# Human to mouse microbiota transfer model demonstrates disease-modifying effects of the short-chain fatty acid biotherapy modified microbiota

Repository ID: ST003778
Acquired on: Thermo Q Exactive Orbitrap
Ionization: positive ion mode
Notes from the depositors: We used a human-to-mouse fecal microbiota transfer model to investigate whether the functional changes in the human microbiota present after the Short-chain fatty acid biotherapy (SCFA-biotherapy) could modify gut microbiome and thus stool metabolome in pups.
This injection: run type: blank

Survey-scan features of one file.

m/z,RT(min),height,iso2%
428.277,27.56,6.3e5,-
97.684,27.56,5.7e5,-
351.251,27.57,4.6e6,-
227.152,27.57,9.0e5,-
362.242,27.57,7.6e5,-
224.165,27.57,7.0e5,-
186.186,27.57,6.9e5,-
156.114,27.57,6.3e5,-
224.186,27.57,6.2e5,-
210.149,27.57,4.7e5,-
229.200,27.57,4.6e5,-
331.756,27.59,1.6e6,-
129.102,27.59,6.2e5,-
724.571,27.59,5.6e5,-
173.165,27.59,5.3e5,-
342.266,27.60,1.2e6,-
340.343,27.60,7.8e5,-
166.087,27.62,7.6e5,-
340.217,27.63,2.9e6,-
348.257,27.65,1.0e6,-
340.828,27.65,8.1e5,-
155.107,27.65,6.3e5,-
195.123,27.66,7.6e5,-
227.138,27.66,5.5e5,-
225.197,27.68,3.2e6,-
702.496,27.68,1.5e6,-
236.074,27.68,1.1e6,-
213.178,27.68,6.3e5,-
340.805,27.69,9.4e5,-
119.082,27.69,4.6e5,-
195.102,27.69,4.5e5,-
180.102,27.71,1.3e6,-
222.113,27.71,4.8e5,-
399.252,27.72,4.4e5,-
253.047,27.75,6.3e5,-
340.342,27.77,9.5e5,-
198.005,27.83,1.2e6,-
218.154,27.85,5.3e5,-
682.520,27.88,1.2e6,-
452.358,27.88,4.5e5,-
165.066,27.88,4.3e5,-
331.254,27.89,3.0e6,-
340.425,27.89,6.0e5,-
340.294,27.91,1.8e6,-
340.181,27.91,1.6e6,-
340.315,27.91,1.5e6,-
453.430,27.91,7.1e5,-
340.718,27.92,1.2e6,-
97.991,27.92,8.1e5,-
352.253,27.92,7.2e5,-
340.327,27.94,1.8e6,-
340.727,27.94,8.8e5,-
123.041,27.94,4.4e5,-
276.728,27.95,5.8e6,-
227.678,27.95,3.1e6,-
340.805,27.95,8.8e5,-
453.448,27.95,7.6e5,-
215.176,27.99,1.1e6,-
234.918,27.99,5.7e5,-
566.429,27.99,4.7e5,-
349.265,28.00,4.3e5,-
227.139,28.05,4.9e5,-
139.018,28.08,5.3e5,-
168.946,28.09,7.5e5,-
343.306,28.11,7.8e5,-
462.355,28.11,6.6e5,-
461.857,28.11,4.9e5,-
340.330,28.22,1.3e6,-
340.204,28.28,1.1e6,-
340.718,28.28,7.3e5,-
112.087,28.29,7.8e5,-
340.831,28.29,5.2e5,-
453.259,28.29,5.0e5,-
340.179,28.36,6.9e5,-
340.316,28.43,8.2e5,-
103.087,28.59,9.2e5,-
182.010,28.59,5.3e5,-
85.076,28.59,4.4e5,-
119.082,28.94,4.8e5,-
107.967,29.02,4.4e5,-
151.033,29.30,1.6e6,5
103.087,29.44,5.8e5,-
119.082,29.44,4.9e5,-
103.087,31.39,4.7e5,-
